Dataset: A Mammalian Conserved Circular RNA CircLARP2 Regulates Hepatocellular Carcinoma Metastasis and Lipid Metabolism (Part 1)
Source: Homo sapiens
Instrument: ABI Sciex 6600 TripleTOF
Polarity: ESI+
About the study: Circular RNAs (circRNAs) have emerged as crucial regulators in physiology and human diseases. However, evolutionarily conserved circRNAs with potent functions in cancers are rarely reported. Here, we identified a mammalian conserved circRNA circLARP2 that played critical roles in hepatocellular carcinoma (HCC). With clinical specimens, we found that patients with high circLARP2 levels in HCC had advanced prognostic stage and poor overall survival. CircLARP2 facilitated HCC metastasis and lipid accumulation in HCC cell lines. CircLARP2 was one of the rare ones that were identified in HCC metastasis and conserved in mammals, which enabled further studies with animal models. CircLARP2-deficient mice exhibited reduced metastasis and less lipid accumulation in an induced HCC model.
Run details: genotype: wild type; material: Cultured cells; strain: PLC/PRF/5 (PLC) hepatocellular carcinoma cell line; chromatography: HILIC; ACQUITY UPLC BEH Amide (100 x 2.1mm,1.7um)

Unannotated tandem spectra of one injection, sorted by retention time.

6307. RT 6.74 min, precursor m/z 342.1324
(70.066 10000)|(85.026 10000)|(86.095 10000)|(104.103 10000)|(126.058 10000)|(226.106 10000)

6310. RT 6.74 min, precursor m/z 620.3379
(56.047 2500)|(70.066 7500)|(104.051 2500)|(162.954 2500)|(181.095 2500)|(201.102 2500)|(229.098 2500)|(326.149 2500)|(417.224 2500)|(542.950 2500)|(544.313 5000)|(576.322 2500)|(576.666 7500)|(620.332 10000)

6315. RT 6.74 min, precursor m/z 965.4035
(808.097 175)|(962.373 175)|(965.405 10000)

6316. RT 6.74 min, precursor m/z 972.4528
(643.237 757)|(756.332 1514)|(756.355 757)|(769.346 757)|(855.345 757)|(855.374 2271)|(855.419 1514)|(855.452 757)|(965.361 757)|(965.392 1514)|(965.422 757)|(965.470 757)|(969.509 757)|(972.443 10000)

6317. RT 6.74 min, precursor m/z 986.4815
(409.149 1482)|(623.346 741)|(986.494 10000)

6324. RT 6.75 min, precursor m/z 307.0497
(59.057 5000)|(59.061 5000)|(118.027 5000)|(134.015 5000)|(152.042 5000)|(162.011 10000)|(187.030 5000)|(187.051 5000)|(192.017 5000)|(192.030 5000)|(199.039 5000)

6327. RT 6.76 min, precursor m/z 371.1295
(70.060 3333)|(73.046 3333)|(97.033 3333)|(111.042 3333)|(129.053 6665)|(136.066 10000)|(156.072 3333)|(171.999 6665)|(175.117 10000)|(177.082 3333)|(216.005 3333)|(218.051 3333)|(250.954 3333)|(255.152 3333)

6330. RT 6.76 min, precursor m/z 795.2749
(348.067 3530)|(350.046 1177)|(409.129 10000)|(439.097 1177)|(601.308 1177)|(601.346 1177)|(795.266 5854)

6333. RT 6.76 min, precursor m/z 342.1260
(104.104 10000)|(209.014 10000)|(245.116 10000)|(342.130 10000)

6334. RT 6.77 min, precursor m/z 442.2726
(70.062 5000)|(169.092 2500)|(177.041 2500)|(215.143 2500)|(254.157 2500)|(266.070 5000)|(321.033 2500)|(325.176 2500)|(328.185 2500)|(343.223 2500)|(425.233 2500)|(425.285 2500)|(442.271 10000)

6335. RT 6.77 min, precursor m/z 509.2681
(124.081 2500)|(170.073 2500)|(170.097 7500)|(263.105 2500)|(299.125 2500)|(299.145 2500)|(341.167 2500)|(341.190 2500)|(412.213 2500)|(422.213 2500)|(509.263 10000)

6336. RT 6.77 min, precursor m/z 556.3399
(70.062 1780)|(89.053 1780)|(133.086 1780)|(177.116 1780)|(226.149 1780)|(226.161 1780)|(242.155 1780)|(313.211 1780)|(331.201 1780)|(342.177 1780)|(354.244 1780)|(428.249 3560)|(428.267 1780)|(443.268 1780)|(538.324 1780)|(538.356 1780)|(556.342 10000)

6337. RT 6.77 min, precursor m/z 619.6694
(70.063 6667)|(104.047 6667)|(104.057 6667)|(173.114 3333)|(181.097 3333)|(201.100 3333)|(229.104 10000)|(326.154 6667)|(398.195 3333)|(543.651 6667)|(575.968 3333)|(576.005 3333)|(601.318 3333)|(602.277 3333)

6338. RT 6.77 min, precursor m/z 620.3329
(70.065 10000)|(104.047 10000)|(132.041 5000)|(201.092 5000)|(201.106 10000)|(229.096 5000)|(326.154 5000)|(542.266 5000)|(543.969 10000)|(544.320 10000)|(575.992 5000)|(576.346 5000)|(576.660 5000)

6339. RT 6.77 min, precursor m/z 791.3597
(623.290 177)|(773.350 177)|(788.906 177)|(791.363 10000)

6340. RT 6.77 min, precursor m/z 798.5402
(473.298 5000)|(679.513 5000)|(791.335 5000)|(791.367 10000)

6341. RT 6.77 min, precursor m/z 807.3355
(639.269 2500)|(702.350 10000)|(702.656 2500)|(798.399 2500)

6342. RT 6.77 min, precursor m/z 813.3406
(272.165 10000)|(497.271 10000)|(542.276 10000)|(702.682 10000)|(804.406 10000)|(807.338 10000)

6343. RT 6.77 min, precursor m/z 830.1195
(70.065 1858)|(435.192 3716)|(436.178 1858)|(483.038 5577)|(483.082 10000)|(483.100 1858)|(813.358 3716)

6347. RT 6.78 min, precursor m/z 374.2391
(70.063 3333)|(84.082 6665)|(86.093 3333)|(116.069 6665)|(129.104 6665)|(130.086 6665)|(143.113 10000)|(147.104 3333)|(162.077 6665)|(204.128 6665)|(204.147 6665)|(214.116 3333)|(329.125 3333)

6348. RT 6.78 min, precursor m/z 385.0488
(70.065 2827)|(88.017 1414)|(97.030 1414)|(134.024 7070)|(136.059 10000)|(175.122 2827)|(193.979 1414)|(212.140 1414)|(213.998 1414)|(229.975 1414)|(272.160 1414)|(272.176 2827)|(297.157 1414)|(385.045 1414)

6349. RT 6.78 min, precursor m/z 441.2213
(110.067 2500)|(144.066 2500)|(156.065 2500)|(175.111 2500)|(175.124 7500)|(197.127 2500)|(267.100 2500)|(320.034 7500)|(344.179 2500)|(393.194 2500)|(424.144 2500)|(424.193 2500)|(441.216 10000)

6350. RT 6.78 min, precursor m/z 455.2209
(110.076 10000)|(158.069 5000)|(437.064 5000)|(455.216 5000)

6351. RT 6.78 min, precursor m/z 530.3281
(70.061 10000)|(261.144 10000)

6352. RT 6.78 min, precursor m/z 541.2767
(523.295 10000)

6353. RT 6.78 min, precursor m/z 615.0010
(348.171 10000)|(508.296 10000)|(538.953 10000)|(571.310 10000)

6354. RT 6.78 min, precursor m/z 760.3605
(283.044 10000)|(542.197 10000)

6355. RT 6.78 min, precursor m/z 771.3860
(711.163 1674)|(768.987 1674)|(771.393 10000)

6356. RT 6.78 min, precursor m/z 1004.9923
(1004.499 4019)|(1004.534 2009)|(1004.801 2009)|(1004.882 4019)|(1004.975 10000)|(1004.993 4019)|(1005.029 2009)|(1005.055 2009)|(1005.122 2009)|(1005.158 2009)|(1005.211 4019)|(1005.247 2009)|(1005.314 2009)|(1005.376 4019)|(1005.456 7988)

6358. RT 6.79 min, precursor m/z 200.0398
(55.051 5000)|(72.080 10000)|(85.079 10000)|(98.972 5000)|(98.980 5000)|(129.101 5000)

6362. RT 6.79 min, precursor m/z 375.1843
(72.079 10000)|(72.083 5000)|(84.075 5000)|(115.086 5000)|(129.099 10000)|(130.088 5000)|(143.121 5000)|(209.065 5000)|(219.985 5000)

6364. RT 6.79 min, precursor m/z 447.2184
(46.063 10000)|(116.070 10000)|(203.154 10000)|(207.032 10000)|(216.113 10000)|(226.070 10000)

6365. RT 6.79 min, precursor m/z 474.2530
(59.065 875)|(84.079 1750)|(84.084 875)|(129.104 10000)|(156.074 875)|(212.144 875)|(230.147 2625)|(230.160 875)|(246.186 875)|(281.154 875)|(323.164 2625)|(341.162 875)|(377.185 875)|(444.182 875)

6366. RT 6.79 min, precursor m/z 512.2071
(70.060 3333)|(512.207 10000)

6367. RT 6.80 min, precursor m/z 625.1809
(70.060 10000)|(70.068 10000)|(141.103 10000)

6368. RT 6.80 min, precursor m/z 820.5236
(701.464 1045)|(749.377 1045)|(820.536 10000)

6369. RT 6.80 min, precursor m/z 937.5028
(820.491 626)|(820.548 1252)|(857.344 626)|(937.492 10000)

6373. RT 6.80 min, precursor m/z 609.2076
(453.976 927)|(609.211 10000)

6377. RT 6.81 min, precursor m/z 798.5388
(216.020 526)|(679.513 526)|(688.086 526)|(798.550 10000)

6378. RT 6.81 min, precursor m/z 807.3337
(126.058 292)|(546.262 292)|(639.223 292)|(702.313 292)|(702.354 877)|(702.652 292)|(702.715 292)|(804.908 292)|(807.322 10000)

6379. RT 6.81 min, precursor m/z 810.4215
(498.234 5000)|(779.368 5000)|(807.350 10000)|(807.370 5000)|(807.889 5000)

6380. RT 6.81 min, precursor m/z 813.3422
(272.149 273)|(568.298 273)|(783.311 273)|(810.411 818)|(810.459 273)|(810.715 273)|(813.330 10000)

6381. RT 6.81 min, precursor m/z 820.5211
(813.406 10000)

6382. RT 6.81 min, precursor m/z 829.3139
(820.568 685)|(829.322 10000)

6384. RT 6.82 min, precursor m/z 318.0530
(84.043 5000)|(112.049 10000)|(112.058 5000)|(123.058 5000)|(130.051 5000)|(136.056 5000)|(136.062 5000)

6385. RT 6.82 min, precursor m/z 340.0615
(110.067 10000)|(138.045 5000)|(153.999 10000)|(177.992 5000)|(178.001 5000)|(239.112 5000)|(281.126 10000)

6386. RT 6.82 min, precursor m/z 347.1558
(72.081 5000)|(127.079 5000)|(129.104 5000)|(141.099 5000)|(186.122 10000)|(187.101 5000)|(199.998 5000)|(200.032 5000)|(214.007 10000)|(218.038 5000)|(283.103 5000)

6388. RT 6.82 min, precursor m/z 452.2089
(89.055 3333)|(183.149 3333)|(227.056 3333)|(337.143 3333)|(355.144 6665)|(355.162 6665)|(452.202 10000)

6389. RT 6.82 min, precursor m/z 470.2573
(70.062 5000)|(110.066 2500)|(129.097 2500)|(155.075 5000)|(169.134 2500)|(213.105 5000)|(213.128 10000)|(337.189 2500)

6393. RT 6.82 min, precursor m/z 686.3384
(70.059 4020)|(104.054 4020)|(127.087 4020)|(155.078 2010)|(169.100 2010)|(226.117 2010)|(252.133 2010)|(264.159 4020)|(401.215 2010)|(422.259 2010)|(429.084 2010)|(435.729 8040)|(435.752 2010)|(436.210 4020)|(436.239 2010)|(446.210 2010)|(450.027 2010)|(503.246 2010)|(519.746 2010)|(548.774 2010)|(554.305 2010)|(608.302 4020)|(608.320 2010)|(632.339 2010)|(634.315 2010)|(686.339 10000)

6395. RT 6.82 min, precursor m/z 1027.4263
(1026.972 441)|(1027.044 881)|(1027.071 441)|(1027.129 881)|(1027.170 441)|(1027.210 441)|(1027.300 441)|(1027.467 10000)|(1027.557 2917)|(1027.800 441)|(1027.850 881)|(1027.909 881)
